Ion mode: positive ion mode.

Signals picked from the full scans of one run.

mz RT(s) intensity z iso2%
165.984 707 2.6e1 - -
143.961 708 4.4e1 - -
101.013 708 6.7e0 - -
182.973 708 7.9e1 - -
149.983 708 1.2e1 - -
113.014 709 3.2e1 - -
158.001 709 1.6e1 - -
109.515 709 6.4e0 - -
113.965 709 3.7e1 - -
224.984 709 5.1e0 - -
151.973 710 1.1e1 - -
111.523 711 5.1e1 - -
110.525 711 9.1e0 - -
256.950 711 5.7e0 - -
117.971 712 6.1e0 - -
111.979 712 9.6e0 - -
257.882 712 3.0e0 - -
115.956 713 7.1e0 - -
126.971 713 7.1e0 - -
100.507 713 4.9e1 - -
100.013 713 1.2e1 - -
130.015 713 1.0e1 - -
184.985 714 8.1e1 - -
113.961 714 2.9e1 - -
415.291 714 1.9e1 - -
313.237 715 6.3e1 - -
108.015 715 7.1e0 - -
112.516 716 3.0e1 - -
335.271 716 2.8e1 - -
110.522 716 1.1e1 - -
153.952 716 1.0e1 - -
271.895 716 8.1e0 - -
141.961 716 7.7e1 - -
102.083 716 7.7e0 - -
467.364 716 7.1e0 - -
441.401 716 5.6e0 - -
129.040 717 9.1e0 - -
577.408 717 1.2e1 - -
115.969 718 1.3e1 - -
158.005 718 1.7e1 - -
287.888 718 1.0e1 - -
621.399 718 5.1e0 - -
440.358 719 1.3e1 - -
113.967 720 4.2e1 - -
128.953 720 1.7e1 - -
143.963 720 4.6e1 - -
110.019 721 7.1e1 - -
114.029 721 7.1e0 - -
182.974 722 8.2e1 - -
141.956 722 7.7e1 - -
445.313 722 6.5e1 - -
111.524 722 5.4e1 - -
165.985 722 2.8e1 - -
269.196 722 1.4e1 - -
291.234 722 6.4e0 - -
496.343 722 6.7e1 - -
489.330 722 3.7e1 - -
101.074 722 2.0e1 - -
144.983 722 1.7e1 - -
402.282 723 2.9e1 - -
112.117 723 6.1e0 - -
112.514 723 2.7e1 - -
110.518 723 1.0e1 - -
111.522 724 6.2e1 - -
140.954 724 2.1e1 - -
102.037 724 7.1e0 - -
113.519 725 7.1e0 - -
125.987 725 6.5e0 - -
459.335 725 2.8e1 - -
124.950 725 8.4e0 - -
371.265 726 3.6e1 - -
138.984 727 8.1e0 - -
130.969 727 3.0e1 - -
124.969 727 4.7e0 - -
415.310 728 3.4e1 - -
444.819 728 4.1e0 - -
102.505 728 1.1e1 - -
291.248 728 9.4e0 - -
100.006 729 8.3e0 - -
125.961 729 1.3e1 - -
130.973 731 3.0e1 - -
112.971 731 4.3e0 - -
143.960 732 5.3e1 - -
490.314 732 1.0e1 - -
274.858 732 7.1e0 - -
328.263 732 6.2e0 - -
335.276 733 3.0e1 - -
101.498 733 6.1e0 - -
270.896 733 6.1e0 - -
100.012 733 1.6e1 - -
496.343 734 5.7e1 - -
112.528 734 2.2e1 - -
140.948 734 1.9e1 - -
112.956 734 6.1e0 - -
146.966 734 4.1e0 - -
328.253 734 9.1e0 - -
147.940 734 5.1e0 - -
111.523 735 6.2e1 - -
115.967 735 1.2e1 - -
254.894 735 7.1e0 - -
108.021 735 1.0e1 - -
102.087 735 5.1e0 - -
165.989 736 3.0e1 - -
114.021 736 9.2e0 - -
260.886 736 6.1e0 - -
126.970 737 1.5e1 - -
112.520 738 3.5e1 - -
172.971 738 1.7e1 - -
147.043 738 3.0e0 - -
100.507 739 4.1e1 - -
147.066 739 5.1e0 - -
101.520 739 4.1e0 - -
110.018 740 6.6e1 - -
101.072 740 2.5e1 - -
496.333 740 6.7e1 - -
274.886 740 1.0e1 - -
101.039 740 6.1e0 - -
252.470 740 5.1e0 - -
141.965 741 8.4e1 - -
143.964 741 4.9e1 - -
109.024 741 6.1e0 - -
143.004 741 1.4e1 - -
221.041 741 6.1e0 - -
100.015 742 1.8e1 - -
522.316 742 1.0e1 - -
192.992 742 8.6e0 - -
111.519 742 5.1e1 - -
139.990 742 5.0e1 - -
201.010 743 1.6e1 - -
522.391 743 1.2e1 - -
153.976 743 1.2e1 - -
138.972 743 9.2e0 - -
111.971 743 8.1e0 - -
160.970 743 5.4e0 - -
130.970 744 3.3e1 - -
102.083 744 7.4e0 - -
295.878 744 6.1e0 - -
154.970 744 6.4e1 - -
143.959 744 4.3e1 - -
113.967 744 3.2e1 - -
100.512 745 5.8e1 - -
241.887 745 3.4e1 - -
145.961 745 2.6e1 - -
223.990 746 8.6e1 - -
156.984 746 1.7e1 - -
139.024 746 1.6e1 - -
101.507 746 1.2e1 - -
415.284 746 1.1e1 - -
114.982 747 5.0e0 - -
304.900 747 8.1e0 - -
174.977 747 5.1e0 - -
109.970 748 5.6e0 - -
141.959 748 6.8e1 - -
143.968 749 5.3e1 - -
165.990 749 4.2e1 - -
138.961 749 7.4e0 - -
111.523 749 5.2e1 - -
110.968 749 8.1e0 - -
113.017 750 3.0e1 - -
145.957 750 2.5e1 - -
144.983 750 2.0e1 - -
157.997 750 1.6e1 - -
147.065 750 6.1e0 - -
152.994 750 6.9e0 - -
183.953 751 1.0e1 - -
114.011 751 7.1e0 - -
582.682 751 4.1e0 - -
111.745 752 3.0e0 - -
101.074 752 2.7e1 - -
100.509 753 4.8e1 - -
117.965 753 6.1e0 - -
223.994 753 6.9e1 - -
139.990 753 4.8e1 - -
100.008 754 1.4e1 - -
236.944 754 6.7e0 - -
141.961 755 8.4e1 - -
172.985 755 1.4e1 - -
517.360 755 2.4e1 - -
256.900 755 1.0e1 - -
102.026 757 1.4e1 - -
115.959 757 1.0e1 - -
113.967 758 3.3e1 - -
140.997 758 3.3e1 - -
139.021 758 1.7e1 - -
166.978 759 1.0e1 - -
154.989 759 3.7e1 - -
101.006 759 9.1e0 - -
181.997 761 4.8e0 - -
141.964 762 8.4e1 - -
150.988 762 6.3e0 - -
154.971 762 6.4e1 - -
125.965 763 2.0e1 - -
153.963 763 1.9e1 - -
179.994 763 6.1e0 - -
113.018 763 4.2e1 - -
109.036 763 6.1e0 - -
127.971 764 4.1e0 - -
646.648 764 4.1e0 - -
195.998 764 3.5e1 - -
113.967 764 2.8e1 - -
